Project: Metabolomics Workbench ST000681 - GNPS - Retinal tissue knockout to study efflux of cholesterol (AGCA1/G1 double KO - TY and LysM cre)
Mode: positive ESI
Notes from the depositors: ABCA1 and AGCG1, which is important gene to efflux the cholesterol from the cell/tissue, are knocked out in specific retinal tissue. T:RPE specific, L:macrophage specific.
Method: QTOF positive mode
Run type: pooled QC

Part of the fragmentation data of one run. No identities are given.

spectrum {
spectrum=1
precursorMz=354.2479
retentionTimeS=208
|m/e|intensity|
|:---|:---|
|59.0508|461|
|87.0454|142|
|149.0237|283|
|149.0582|77|
|175.1313|113|
|199.9702|149|
|233.1207|100|
|251.1007|75|
|251.1888|309|
|251.2293|146|
|309.2251|69|
|309.2389|157|
|337.2237|1000|
|337.3048|169|
}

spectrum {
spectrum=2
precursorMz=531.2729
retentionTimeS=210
|m/e|intensity|
|:---|:---|
|119.0853|719|
|133.0644|210|
|307.1202|40|
|397.1990|90|
|411.1870|73|
|413.2681|997|
|436.3435|69|
|507.4227|58|
|524.3276|35|
|524.3665|71|
|524.3968|33|
|524.4467|102|
|531.2711|1000|
}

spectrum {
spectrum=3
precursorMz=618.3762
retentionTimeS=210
|m/e|intensity|
|:---|:---|
|88.1127|75|
|119.0843|39|
|133.0655|60|
|307.1155|55|
|397.1985|111|
|411.1756|70|
|413.2660|539|
|436.3353|45|
|524.4146|31|
|531.2737|1000|
|618.3851|166|
}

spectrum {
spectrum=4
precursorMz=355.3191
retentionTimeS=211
|m/e|intensity|
|:---|:---|
|59.0631|34|
|135.1177|49|
|149.0258|44|
|303.3042|76|
|321.3153|95|
|335.1251|885|
|335.1802|30|
|335.2100|53|
|335.2481|83|
|335.2768|39|
|335.2946|44|
|338.2249|60|
|338.3408|1000|
}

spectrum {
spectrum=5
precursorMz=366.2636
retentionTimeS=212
|m/e|intensity|
|:---|:---|
|88.1132|1000|
|335.1252|51|
|338.3438|120|
|355.2798|31|
|366.2640|122|
}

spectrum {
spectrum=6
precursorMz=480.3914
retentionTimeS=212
|m/e|intensity|
|:---|:---|
|88.1139|362|
|89.1179|116|
|133.0865|83|
|167.9951|190|
|239.1497|63|
|279.0915|166|
|335.1258|167|
|338.3404|398|
|355.2386|75|
|366.2201|117|
|366.2617|1000|
|366.3435|190|
|463.3967|539|
|480.3859|219|
}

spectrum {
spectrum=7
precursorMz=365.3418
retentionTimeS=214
|m/e|intensity|
|:---|:---|
|67.0558|74|
|109.1010|166|
|143.1552|49|
|149.0224|86|
|239.2377|46|
|275.1588|57|
|275.2746|81|
|293.1712|144|
|293.1956|346|
|293.2852|99|
|310.1913|130|
|310.2256|128|
|310.3105|1000|
|320.2971|82|
}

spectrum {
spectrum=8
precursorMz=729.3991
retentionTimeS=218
|m/e|intensity|
|:---|:---|
|59.0633|56|
|301.1421|240|
|365.3384|46|
|381.2969|658|
|383.2091|32|
|383.3301|1000|
|729.3944|667|
}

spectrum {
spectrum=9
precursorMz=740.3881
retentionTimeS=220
|m/e|intensity|
|:---|:---|
|88.1127|81|
|181.0249|31|
|341.3057|86|
|350.3400|44|
|359.3159|58|
|376.3419|15|
|413.2624|54|
|414.2689|67|
|447.2860|413|
|447.4036|15|
|464.3169|150|
|464.3718|114|
|655.3171|57|
|740.3905|1000|
}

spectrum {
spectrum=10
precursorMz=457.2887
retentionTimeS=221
|m/e|intensity|
|:---|:---|
|59.0624|239|
|279.0896|121|
|309.2779|170|
|312.3252|1000|
|312.3599|214|
|327.0806|413|
|327.2906|254|
|341.2345|143|
|345.1669|108|
|366.1349|83|
|366.2048|222|
|366.2579|842|
|366.3080|111|
|401.2262|421|
}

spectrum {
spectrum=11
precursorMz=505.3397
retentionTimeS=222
|m/e|intensity|
|:---|:---|
|59.0630|356|
|256.2608|290|
|289.0988|275|
|312.3181|235|
|312.3321|470|
|327.0810|817|
|327.2945|199|
|366.2608|956|
|366.2892|260|
|401.2266|1000|
|415.3113|290|
|457.2783|269|
|457.3017|676|
|457.3757|338|
}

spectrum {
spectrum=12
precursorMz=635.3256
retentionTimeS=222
|m/e|intensity|
|:---|:---|
|163.1116|54|
|219.1743|81|
|279.0992|33|
|312.3260|127|
|361.0970|48|
|366.2581|113|
|401.2255|87|
|457.2949|67|
|457.3521|35|
|467.1305|68|
|505.3557|35|
|523.1998|149|
|579.2599|205|
|635.3266|1000|
}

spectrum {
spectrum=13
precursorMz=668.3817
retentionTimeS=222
|m/e|intensity|
|:---|:---|
|219.1748|51|
|312.3221|50|
|353.1885|52|
|366.2645|41|
|457.2927|58|
|467.1373|48|
|505.3476|47|
|523.1998|186|
|579.2661|230|
|595.2874|65|
|635.3270|1000|
|635.4293|44|
|651.3559|652|
|668.3850|126|
}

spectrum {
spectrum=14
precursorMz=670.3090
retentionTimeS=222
|m/e|intensity|
|:---|:---|
|353.1819|85|
|467.1491|37|
|523.2024|108|
|541.1576|63|
|579.2635|134|
|595.2977|93|
|597.2207|146|
|635.3270|610|
|635.4465|52|
|651.3577|1000|
|653.2833|713|
|653.3725|37|
|668.3876|166|
|670.3074|175|
}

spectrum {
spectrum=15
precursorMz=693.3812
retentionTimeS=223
|m/e|intensity|
|:---|:---|
|59.0642|69|
|413.2668|101|
|414.2683|159|
|415.2738|137|
|541.1526|95|
|579.2750|67|
|597.2204|305|
|635.3206|442|
|651.3572|713|
|653.2845|1000|
|653.3609|67|
|668.3759|57|
|670.3133|202|
|693.3824|688|
}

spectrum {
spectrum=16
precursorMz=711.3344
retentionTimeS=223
|m/e|intensity|
|:---|:---|
|413.2689|158|
|414.2661|280|
|415.2711|229|
|579.2703|93|
|595.3043|108|
|597.2124|182|
|635.3262|398|
|651.3583|690|
|653.2804|951|
|668.3936|88|
|670.3076|173|
|693.3776|1000|
|693.4382|147|
|711.3267|273|
}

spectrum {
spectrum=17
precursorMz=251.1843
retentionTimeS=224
|m/e|intensity|
|:---|:---|
|57.0388|32|
|59.0512|719|
|117.0945|143|
|121.0304|458|
|139.0408|67|
|149.0254|1000|
|149.0594|87|
|152.0631|53|
|175.1356|38|
|177.0555|220|
|205.1169|61|
|205.1321|41|
|209.1439|82|
|251.1863|503|
}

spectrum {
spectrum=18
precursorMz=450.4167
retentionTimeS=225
|m/e|intensity|
|:---|:---|
|59.0629|1000|
|60.0663|122|
|60.0838|55|
|149.0232|58|
|151.0949|32|
|343.2648|45|
|347.3175|74|
|350.3426|116|
|360.2999|297|
|391.2856|55|
|419.3674|32|
|436.3455|138|
}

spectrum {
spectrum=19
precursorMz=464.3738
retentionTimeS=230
|m/e|intensity|
|:---|:---|
|74.0978|972|
|131.0667|90|
|149.0303|103|
|221.1197|78|
|307.2214|203|
|311.2908|301|
|311.3045|244|
|311.3176|102|
|324.1529|76|
|324.1834|189|
|324.2399|208|
|324.3315|1000|
|447.3945|167|
|464.3735|419|
}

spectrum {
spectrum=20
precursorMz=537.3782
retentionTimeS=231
|m/e|intensity|
|:---|:---|
|307.1112|89|
|311.2926|75|
|363.1725|154|
|385.2955|186|
|403.3084|178|
|419.2422|190|
|464.3637|66|
|475.2856|69|
|475.3069|157|
|478.3870|1000|
|492.3278|122|
|492.3545|67|
|492.4046|410|
|537.3714|116|
}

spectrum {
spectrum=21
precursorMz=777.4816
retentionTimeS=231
|m/e|intensity|
|:---|:---|
|163.1138|133|
|177.0909|345|
|179.1065|232|
|217.1577|125|
|219.1734|1000|
|468.2159|125|
|475.2962|96|
|478.3877|405|
|492.4009|196|
|524.2877|220|
|537.3814|128|
|614.4688|990|
|648.3282|580|
|777.4856|929|
}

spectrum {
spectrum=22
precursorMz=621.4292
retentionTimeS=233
|m/e|intensity|
|:---|:---|
|59.0626|186|
|312.3253|1000|
|319.2593|32|
|385.2928|181|
|385.3204|73|
|402.2094|31|
|402.3206|861|
|509.1830|39|
|621.4238|815|
}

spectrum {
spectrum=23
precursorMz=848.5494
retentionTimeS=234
|m/e|intensity|
|:---|:---|
|371.1027|49|
|413.2657|1000|
|628.1846|41|
|803.5456|307|
|848.5500|195|
}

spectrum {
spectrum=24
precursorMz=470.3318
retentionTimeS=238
|m/e|intensity|
|:---|:---|
|174.1491|66|
|297.2784|224|
|326.3418|102|
|419.3192|37|
|430.3878|1000|
|470.3333|75|
}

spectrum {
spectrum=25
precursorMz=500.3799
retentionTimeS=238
|m/e|intensity|
|:---|:---|
|175.1326|32|
|297.2778|172|
|309.2252|32|
|326.3383|79|
|430.2568|33|
|430.3890|1000|
|453.3096|92|
|470.3374|166|
|483.3378|34|
|483.3621|39|
|500.3827|178|
}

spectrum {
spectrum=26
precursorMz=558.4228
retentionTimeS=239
|m/e|intensity|
|:---|:---|
|233.1808|55|
|297.2775|202|
|309.2867|41|
|326.3484|43|
|411.3086|50|
|419.3180|41|
|430.3889|1000|
|453.2979|47|
|470.2517|45|
|470.3268|187|
|483.3536|158|
|500.3832|454|
|500.4473|62|
|541.3879|65|
}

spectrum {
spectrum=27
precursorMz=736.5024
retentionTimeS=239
|m/e|intensity|
|:---|:---|
|59.0630|78|
|219.1735|1000|
|242.1132|69|
|404.2176|44|
|430.3906|141|
|460.2814|42|
|500.3794|37|
|558.4145|40|
|580.5361|254|
|622.3690|62|
|678.4449|387|
|695.3602|91|
|695.4745|727|
|736.4989|651|
}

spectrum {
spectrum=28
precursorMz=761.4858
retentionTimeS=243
|m/e|intensity|
|:---|:---|
|179.1062|43|
|219.1740|840|
|688.3908|37|
|744.4557|109|
|761.4840|1000|
}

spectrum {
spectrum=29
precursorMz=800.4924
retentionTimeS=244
|m/e|intensity|
|:---|:---|
|219.1743|548|
|391.2834|47|
|392.2873|76|
|393.2890|46|
|688.3979|36|
|744.4622|95|
|761.4835|1000|
|800.4904|456|
}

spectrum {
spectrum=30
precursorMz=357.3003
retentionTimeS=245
|m/e|intensity|
|:---|:---|
|59.0638|96|
|115.0783|73|
|121.1067|75|
|129.0523|158|
|143.0700|409|
|161.0801|185|
|257.0971|73|
|283.2680|77|
|292.9833|141|
|311.1777|97|
|323.3241|74|
|325.2745|218|
|340.3424|681|
|357.3024|1000|
}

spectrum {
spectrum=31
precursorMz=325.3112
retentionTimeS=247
|m/e|intensity|
|:---|:---|
|55.0528|167|
|57.0370|97|
|59.0543|124|
|59.0646|74|
|69.0715|1000|
|88.1153|181|
|116.0799|104|
|127.0866|73|
|137.1001|75|
}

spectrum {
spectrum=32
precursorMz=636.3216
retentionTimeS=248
|m/e|intensity|
|:---|:---|
|241.1786|53|
|259.1907|118|
|325.3229|32|
|371.3158|340|
|373.1828|35|
|373.2163|173|
|373.3203|44|
|563.2277|30|
|589.2776|52|
|619.2922|1000|
|636.3248|123|
}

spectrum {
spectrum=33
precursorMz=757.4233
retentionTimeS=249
|m/e|intensity|
|:---|:---|
|219.1741|804|
|672.3952|33|
|728.4652|143|
|745.4888|1000|
|757.4290|106|
}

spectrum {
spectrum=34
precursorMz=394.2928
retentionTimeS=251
|m/e|intensity|
|:---|:---|
|129.0565|37|
|147.0640|139|
|149.0234|257|
|150.0256|123|
|151.0267|125|
|152.0312|51|
|195.1204|72|
|241.1783|151|
|259.1907|284|
|371.2300|39|
|371.3173|1000|
|388.2020|32|
|388.3353|53|
|388.3561|37|
}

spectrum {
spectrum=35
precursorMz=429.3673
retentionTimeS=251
|m/e|intensity|
|:---|:---|
|59.0627|223|
|149.0234|131|
|150.0262|138|
|151.0274|114|
|195.1222|85|
|241.1794|105|
|259.1898|219|
|371.3150|1000|
|377.3235|107|
|388.2569|62|
|388.3453|56|
|394.2469|70|
|394.2993|630|
|429.3630|130|
}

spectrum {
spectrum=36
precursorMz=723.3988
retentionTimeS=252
|m/e|intensity|
|:---|:---|
|59.0623|147|
|219.1753|22|
|259.1924|40|
|371.3160|220|
|388.3375|16|
|394.3029|93|
|394.3490|29|
|429.2396|517|
|429.3160|102|
|429.3728|36|
|723.3981|1000|
}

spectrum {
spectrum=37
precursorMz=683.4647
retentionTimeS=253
|m/e|intensity|
|:---|:---|
|59.0632|66|
|119.0858|29|
|133.0636|39|
|219.1769|25|
|391.1089|24|
|442.1934|23|
|447.1708|97|
|642.2774|169|
|653.3482|695|
|653.4571|28|
|653.5212|59|
|666.3488|94|
|683.4613|1000|
}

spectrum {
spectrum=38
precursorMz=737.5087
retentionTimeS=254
|m/e|intensity|
|:---|:---|
|59.0642|32|
|413.2646|30|
|447.1704|33|
|642.2822|173|
|653.3475|302|
|666.3463|117|
|683.4603|1000|
}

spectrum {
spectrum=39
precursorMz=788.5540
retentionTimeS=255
|m/e|intensity|
|:---|:---|
|59.0630|66|
|184.0749|73|
|413.2673|44|
|642.2808|129|
|653.3434|210|
|666.3529|80|
|683.4622|634|
|683.5341|38|
|737.3475|37|
|737.4269|45|
|737.4999|1000|
|737.6141|32|
|771.5794|31|
}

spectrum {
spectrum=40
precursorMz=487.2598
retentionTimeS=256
|m/e|intensity|
|:---|:---|
|149.0225|213|
|171.1142|59|
|284.2969|61|
|309.2211|51|
|325.3224|46|
|326.3414|1000|
|353.1841|101|
|383.3614|127|
|400.3250|69|
|400.3795|394|
|419.2945|78|
|419.3145|128|
|419.3329|59|
|487.2622|304|
}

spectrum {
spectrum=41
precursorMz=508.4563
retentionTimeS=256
|m/e|intensity|
|:---|:---|
|118.1220|71|
|149.0235|131|
|159.0172|51|
|309.2271|80|
|326.3423|1000|
|353.1881|226|
|383.3635|62|
|400.3056|69|
|400.3778|424|
|419.3157|181|
|487.2614|501|
|487.4098|72|
|491.4220|87|
|508.4494|75|
}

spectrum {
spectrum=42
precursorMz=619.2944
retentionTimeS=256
|m/e|intensity|
|:---|:---|
|309.2250|125|
|326.3415|1000|
|353.1830|279|
|400.3829|351|
|419.3271|79|
|435.2495|62|
|487.2375|99|
|487.2606|373|
|487.3871|64|
|491.2872|90|
|491.4406|133|
|508.3606|108|
|508.4468|325|
|619.2981|524|
}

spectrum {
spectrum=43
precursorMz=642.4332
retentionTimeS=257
|m/e|intensity|
|:---|:---|
|211.2014|109|
|309.2275|100|
|326.3444|394|
|353.1879|183|
|400.3800|218|
|487.2639|408|
|491.2910|107|
|508.3651|90|
|508.4613|214|
|619.2932|1000|
|619.4144|169|
|619.4747|111|
|625.4153|142|
|642.4364|95|
}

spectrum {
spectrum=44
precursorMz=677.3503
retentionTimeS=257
|m/e|intensity|
|:---|:---|
|237.1656|294|
|279.1225|125|
|326.3467|223|
|411.1745|148|
|487.2501|114|
|508.4529|197|
|531.3029|110|
|619.2920|447|
|625.4004|135|
|642.4890|457|
|642.5464|133|
|665.3424|686|
|665.3974|222|
|665.4850|1000|
}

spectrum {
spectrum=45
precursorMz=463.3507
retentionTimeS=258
|m/e|intensity|
|:---|:---|
|59.0627|705|
|135.0799|808|
|149.0253|603|
|193.1232|466|
|287.1588|666|
|322.3096|510|
|343.2229|1000|
|367.2739|545|
|367.3080|364|
|367.3651|514|
|399.3662|469|
|405.3298|450|
|405.3944|405|
|416.3081|876|
}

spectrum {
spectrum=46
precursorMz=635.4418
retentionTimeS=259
|m/e|intensity|
|:---|:---|
|59.0627|169|
|287.1711|49|
|367.3214|49|
|405.3328|51|
|416.3159|84|
|443.3179|84|
|463.3473|58|
|463.3872|74|
|577.3885|790|
|594.3641|65|
|594.4215|792|
|594.4698|120|
|594.5001|92|
|635.4416|1000|
}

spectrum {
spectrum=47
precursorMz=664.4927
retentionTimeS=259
|m/e|intensity|
|:---|:---|
|457.2983|31|
|577.3881|392|
|594.4210|396|
|594.4731|112|
|635.3876|39|
|635.4420|1000|
|664.4926|130|
}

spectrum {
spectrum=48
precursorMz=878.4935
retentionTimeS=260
|m/e|intensity|
|:---|:---|
|184.0730|35|
|407.2581|35|
|577.3812|132|
|579.5323|1000|
|594.4378|116|
|635.4385|298|
|664.5045|116|
|693.4875|835|
|694.3683|31|
|694.4181|102|
|694.5288|359|
|878.4965|805|
}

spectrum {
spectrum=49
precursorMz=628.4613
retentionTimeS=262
|m/e|intensity|
|:---|:---|
|119.0884|111|
|135.0825|37|
|312.3277|434|
|334.3035|38|
|350.3416|1000|
|369.2536|63|
|369.2944|107|
|369.3753|42|
|369.4214|37|
|485.3454|56|
|611.4258|137|
|611.4712|66|
}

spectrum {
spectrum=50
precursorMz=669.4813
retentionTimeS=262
|m/e|intensity|
|:---|:---|
|59.0629|155|
|283.1768|62|
|312.3254|335|
|331.2917|51|
|334.3110|52|
|350.2409|59|
|350.3431|1000|
|369.2858|54|
|369.3560|75|
|369.3841|56|
|611.4370|483|
|628.4081|96|
|628.4745|314|
|628.5043|403|
}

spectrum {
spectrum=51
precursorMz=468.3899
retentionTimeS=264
|m/e|intensity|
|:---|:---|
|283.1752|89|
|301.1413|51|
|413.2667|1000|
|419.3900|52|
|454.2967|130|
|468.3909|149|
}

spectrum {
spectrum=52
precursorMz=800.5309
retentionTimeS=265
|m/e|intensity|
|:---|:---|
|149.0230|131|
|283.1740|196|
|391.2831|176|
|392.2897|272|
|393.2919|200|
|413.2670|1000|
|451.3705|78|
|454.2980|111|
|468.2519|88|
|468.2969|109|
|468.3278|154|
|468.3892|441|
|782.5699|147|
|800.5328|824|
}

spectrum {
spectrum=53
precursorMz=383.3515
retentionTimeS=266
|m/e|intensity|
|:---|:---|
|59.0645|52|
|123.1165|33|
|133.0974|34|
|149.0217|101|
|157.0998|52|
|279.1782|50|
|289.2010|137|
|301.1418|665|
|307.2102|83|
|324.1949|54|
|324.2308|186|
|324.3264|1000|
}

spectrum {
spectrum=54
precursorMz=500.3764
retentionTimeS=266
|m/e|intensity|
|:---|:---|
|59.0517|47|
|174.1485|51|
|175.1320|65|
|301.1408|367|
|307.2179|64|
|311.2916|64|
|324.1978|57|
|324.3266|452|
|383.3300|1000|
|444.2136|62|
|444.4010|394|
|483.3462|113|
|483.3751|46|
|500.3764|348|
}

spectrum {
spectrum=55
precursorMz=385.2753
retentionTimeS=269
|m/e|intensity|
|:---|:---|
|163.0744|62|
|303.3029|59|
|321.3146|117|
|338.3411|857|
|340.3585|51|
|360.3238|1000|
|385.2739|147|
}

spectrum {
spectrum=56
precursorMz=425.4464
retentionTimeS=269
|m/e|intensity|
|:---|:---|
|88.1130|268|
|303.3048|68|
|321.3143|85|
|321.3319|47|
|338.3438|679|
|360.3236|1000|
|385.2679|165|
|385.2884|101|
|393.3704|193|
|396.2221|58|
|396.3171|58|
|396.3969|348|
|411.3318|49|
|411.3834|991|
}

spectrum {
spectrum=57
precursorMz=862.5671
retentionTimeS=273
|m/e|intensity|
|:---|:---|
|147.0201|103|
|147.1169|59|
|165.0306|109|
|210.9920|49|
|229.0027|67|
|305.0349|64|
|361.0969|145|
|361.1955|33|
|362.2792|36|
|417.1597|1000|
|473.2228|279|
|862.5654|949|
}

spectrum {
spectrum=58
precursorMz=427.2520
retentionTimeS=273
|m/e|intensity|
|:---|:---|
|149.0230|1000|
|150.0264|923|
|151.0281|536|
|167.0335|82|
|168.0355|125|
|169.0359|102|
|213.0091|81|
|214.9836|63|
|265.0698|73|
|280.1639|63|
|281.1696|87|
|393.2941|530|
|393.3776|70|
|427.2513|646|
}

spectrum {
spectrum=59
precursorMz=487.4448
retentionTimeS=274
|m/e|intensity|
|:---|:---|
|59.0628|102|
|232.9942|40|
|393.2966|76|
|393.3706|104|
|411.3786|105|
|411.4017|32|
|427.2528|194|
|427.3111|31|
|429.2434|146|
|429.3235|42|
|451.3754|1000|
}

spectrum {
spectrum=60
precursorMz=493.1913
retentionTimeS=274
|m/e|intensity|
|:---|:---|
|102.1290|74|
|223.0515|55|
|247.0120|53|
|393.3030|62|
|393.3720|148|
|411.3827|206|
|427.2536|172|
|427.3313|57|
|429.2405|145|
|451.3774|1000|
|476.3220|74|
|487.3888|75|
|487.4586|44|
|493.1873|218|
}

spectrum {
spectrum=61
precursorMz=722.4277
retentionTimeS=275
|m/e|intensity|
|:---|:---|
|102.1284|180|
|621.3099|183|
|679.3647|826|
|722.4297|1000|
}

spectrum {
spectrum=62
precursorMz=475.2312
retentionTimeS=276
|m/e|intensity|
|:---|:---|
|147.0208|46|
|149.0224|1000|
|167.0343|67|
|251.0506|45|
|275.1655|135|
|293.1738|160|
|363.1086|44|
|418.1561|70|
|419.1627|471|
|419.2630|39|
|419.3192|714|
}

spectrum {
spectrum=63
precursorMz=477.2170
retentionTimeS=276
|m/e|intensity|
|:---|:---|
|149.0223|166|
|215.1429|93|
|223.0492|120|
|271.2072|152|
|279.1128|233|
|293.1746|72|
|305.0298|124|
|335.1764|552|
|361.0983|303|
|417.1584|1000|
|419.1624|315|
|419.3156|330|
|475.2258|143|
|475.3278|51|
}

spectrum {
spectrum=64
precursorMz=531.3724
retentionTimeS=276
|m/e|intensity|
|:---|:---|
|223.0524|136|
|271.2064|130|
|279.1143|242|
|305.0398|129|
|305.1270|147|
|335.1792|484|
|361.0964|313|
|361.1924|467|
|417.1603|1000|
|417.2501|215|
|419.1646|230|
|419.3166|244|
|473.3153|609|
|531.3739|147|
}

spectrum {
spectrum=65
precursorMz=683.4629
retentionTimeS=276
|m/e|intensity|
|:---|:---|
|279.1132|35|
|335.1773|62|
|361.0955|38|
|361.1902|41|
|417.1579|120|
|419.3166|34|
|473.3174|77|
|510.1888|72|
|511.1875|118|
|566.2474|46|
|567.2509|159|
|621.3064|43|
|622.3126|179|
|623.3148|1000|
}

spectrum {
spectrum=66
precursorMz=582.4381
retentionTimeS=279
|m/e|intensity|
|:---|:---|
|223.0514|251|
|241.0640|36|
|271.2072|51|
|279.1120|138|
|335.1774|60|
|397.0605|58|
|413.3241|84|
|431.3355|117|
|453.1216|276|
|509.1863|808|
|565.2484|1000|
|565.4090|73|
|582.4309|33|
}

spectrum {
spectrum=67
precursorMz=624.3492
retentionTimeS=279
|m/e|intensity|
|:---|:---|
|223.0508|189|
|279.1151|114|
|413.3253|177|
|431.3337|138|
|453.1210|184|
|455.1255|118|
|456.1256|176|
|509.1850|767|
|511.1882|429|
|512.1919|578|
|565.2467|1000|
|565.4097|131|
|567.2496|193|
|568.2557|494|
}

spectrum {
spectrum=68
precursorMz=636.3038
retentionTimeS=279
|m/e|intensity|
|:---|:---|
|223.0528|42|
|224.0557|40|
|225.0574|31|
|453.1210|31|
|454.1271|30|
|455.1275|64|
|456.1342|46|
|509.1847|104|
|511.1905|148|
|512.1946|229|
|565.2471|123|
|567.2603|32|
|568.2570|156|
|624.3189|1000|
}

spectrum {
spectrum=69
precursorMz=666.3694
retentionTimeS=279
|m/e|intensity|
|:---|:---|
|455.1252|38|
|456.1367|36|
|509.1827|95|
|510.1881|31|
|511.1864|69|
|512.1898|96|
|565.2433|113|
|568.2617|71|
|621.3096|374|
|624.3176|656|
|659.2651|1000|
|666.3670|876|
}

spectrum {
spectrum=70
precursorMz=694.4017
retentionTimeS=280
|m/e|intensity|
|:---|:---|
|74.0975|163|
|455.1286|32|
|509.1853|126|
|511.1957|41|
|512.1966|81|
|565.2416|113|
|568.2585|83|
|579.5369|285|
|621.3107|547|
|624.3175|546|
|659.2656|870|
|666.3682|1000|
|694.3995|926|
}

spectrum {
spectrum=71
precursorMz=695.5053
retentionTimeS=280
|m/e|intensity|
|:---|:---|
|74.0975|31|
|131.0856|12|
|509.1894|25|
|511.1945|15|
|512.1971|18|
|565.2437|24|
|568.2617|15|
|579.5333|138|
|580.5371|53|
|621.3081|122|
|624.3190|96|
|659.2668|154|
|666.3653|210|
|695.5024|1000|
}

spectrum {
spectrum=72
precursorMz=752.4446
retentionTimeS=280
|m/e|intensity|
|:---|:---|
|132.1382|349|
|579.5374|56|
|580.5386|65|
|621.3092|71|
|624.3150|53|
|659.2669|90|
|666.3659|115|
|694.3933|193|
|695.3938|215|
|695.5030|1000|
|752.4372|192|
}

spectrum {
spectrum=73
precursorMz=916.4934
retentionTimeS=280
|m/e|intensity|
|:---|:---|
|337.2741|39|
|361.2757|37|
|509.1852|61|
|565.2447|126|
|621.3086|1000|
|638.3356|440|
|651.5367|112|
|659.2667|37|
|694.3995|63|
|695.3998|84|
|695.5018|449|
|752.4399|113|
|836.5432|96|
|916.4872|57|
}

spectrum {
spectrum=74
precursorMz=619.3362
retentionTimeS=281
|m/e|intensity|
|:---|:---|
|279.1151|910|
|321.1500|418|
|337.1456|429|
|337.1612|1000|
|409.8505|472|
|431.1328|969|
|431.1681|484|
|453.1275|497|
|470.3497|337|
|509.1683|351|
|509.1891|527|
|584.3925|564|
|602.3344|382|
|619.3342|387|
}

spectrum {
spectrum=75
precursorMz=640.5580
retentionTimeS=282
|m/e|intensity|
|:---|:---|
|223.0518|45|
|279.1149|41|
|280.1183|49|
|336.1812|61|
|337.1841|51|
|454.1266|79|
|455.1296|98|
|509.1860|40|
|510.1891|230|
|511.1914|402|
|566.2518|110|
|567.2542|390|
|622.3147|70|
|623.3165|1000|
}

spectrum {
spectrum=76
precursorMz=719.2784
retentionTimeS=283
|m/e|intensity|
|:---|:---|
|223.0519|85|
|224.0553|72|
|279.1149|61|
|280.1180|79|
|453.1212|48|
|454.1273|171|
|455.1299|213|
|509.1876|56|
|510.1887|343|
|511.1904|720|
|566.2487|79|
|567.2555|296|
|623.3165|1000|
|719.2799|795|
}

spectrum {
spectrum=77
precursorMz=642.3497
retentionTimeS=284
|m/e|intensity|
|:---|:---|
|215.1420|67|
|223.0512|186|
|271.2054|128|
|279.1144|206|
|297.1244|56|
|335.1785|125|
|397.0607|136|
|433.1521|114|
|453.1230|514|
|509.1866|1000|
|565.2469|304|
|621.3118|581|
|625.3215|311|
|642.3519|60|
}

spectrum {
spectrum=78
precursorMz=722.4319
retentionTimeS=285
|m/e|intensity|
|:---|:---|
|102.1280|172|
|509.1853|21|
|621.3101|264|
|679.3635|604|
|722.4282|1000|
}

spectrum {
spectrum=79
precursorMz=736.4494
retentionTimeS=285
|m/e|intensity|
|:---|:---|
|621.3051|317|
|679.3622|126|
|722.4291|1000|
}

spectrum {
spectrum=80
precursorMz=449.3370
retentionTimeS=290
|m/e|intensity|
|:---|:---|
|59.0626|959|
|301.1415|275|
|339.3273|164|
|413.2671|1000|
|441.2981|471|
|449.3408|400|
}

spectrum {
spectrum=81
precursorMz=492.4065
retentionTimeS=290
|m/e|intensity|
|:---|:---|
|102.1277|81|
|325.3108|195|
|413.2631|159|
|441.3169|32|
|449.3409|74|
|458.4207|1000|
|478.3877|179|
|492.4004|35|
}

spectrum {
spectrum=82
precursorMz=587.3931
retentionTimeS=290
|m/e|intensity|
|:---|:---|
|325.3105|119|
|363.1764|35|
|413.2639|110|
|441.2994|50|
|449.3510|81|
|458.4214|746|
|478.3828|107|
|478.4063|34|
|478.4375|30|
|492.3875|26|
|492.4068|32|
|506.4059|60|
|506.4398|37|
|587.3906|1000|
}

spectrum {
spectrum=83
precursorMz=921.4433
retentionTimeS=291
|m/e|intensity|
|:---|:---|
|207.9974|45|
|301.1407|123|
|505.2030|38|
|506.2048|33|
|643.2893|131|
|695.5050|38|
|697.5198|1000|
|717.4826|120|
|834.4568|32|
|882.5295|311|
|902.4969|696|
}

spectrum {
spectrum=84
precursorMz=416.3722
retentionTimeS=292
|m/e|intensity|
|:---|:---|
|57.0763|33|
|119.0833|66|
|120.0862|52|
|149.0235|1000|
|279.0904|52|
|279.1001|31|
|284.3000|193|
|321.2878|44|
|349.2132|35|
|366.2632|517|
|366.3755|271|
|399.3546|161|
}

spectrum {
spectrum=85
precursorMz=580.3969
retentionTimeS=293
|m/e|intensity|
|:---|:---|
|59.0639|64|
|119.0866|51|
|149.0228|291|
|177.0862|48|
|275.1636|76|
|279.0933|36|
|293.1766|59|
|301.1396|1000|
|302.1429|162|
|366.2581|71|
|419.3154|386|
|563.3745|33|
|580.3946|85|
}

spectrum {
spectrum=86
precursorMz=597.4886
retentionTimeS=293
|m/e|intensity|
|:---|:---|
|149.0215|175|
|275.1629|56|
|301.1410|1000|
|302.1440|247|
|366.2712|93|
|399.3479|61|
|419.3188|405|
|579.2933|84|
|579.4301|54|
|579.4662|70|
|580.3080|56|
|580.4417|138|
|580.4866|107|
|597.4839|113|
}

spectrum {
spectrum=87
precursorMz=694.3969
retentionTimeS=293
|m/e|intensity|
|:---|:---|
|74.0977|33|
|301.1419|87|
|419.3147|40|
|510.1900|58|
|511.1901|85|
|566.2518|40|
|567.2526|130|
|579.5335|137|
|623.3178|1000|
|640.3471|149|
|694.4020|177|
}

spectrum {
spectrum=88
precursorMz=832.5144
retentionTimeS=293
|m/e|intensity|
|:---|:---|
|301.1393|63|
|511.1877|69|
|566.2504|35|
|567.2525|115|
|567.2811|36|
|579.5337|276|
|597.4807|36|
|623.3163|1000|
|640.3434|147|
|647.5037|143|
|694.4048|229|
|694.5458|43|
|832.5178|183|
}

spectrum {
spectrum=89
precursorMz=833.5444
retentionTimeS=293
|m/e|intensity|
|:---|:---|
|219.1733|67|
|414.2738|59|
|566.2526|39|
|567.2557|166|
|579.5342|278|
|623.3161|1000|
|640.3364|106|
|647.5046|391|
|648.5061|82|
|694.4030|277|
|694.5501|95|
|816.4998|52|
|816.5283|47|
|833.5411|346|
}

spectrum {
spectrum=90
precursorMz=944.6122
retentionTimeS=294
|m/e|intensity|
|:---|:---|
|219.1742|111|
|542.2822|95|
|567.2610|134|
|579.5356|253|
|623.3207|1000|
|640.3434|153|
|647.5057|343|
|648.5074|213|
|694.3989|205|
|816.5117|153|
|832.5126|279|
|832.5596|94|
|833.5361|429|
|944.6242|421|
}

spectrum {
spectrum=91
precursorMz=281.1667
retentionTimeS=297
|m/e|intensity|
|:---|:---|
|121.0269|76|
|122.0302|58|
|123.0343|48|
|143.1194|51|
|143.1545|208|
|149.0218|609|
|150.0260|850|
|151.0286|1000|
|206.0935|53|
|207.0909|115|
}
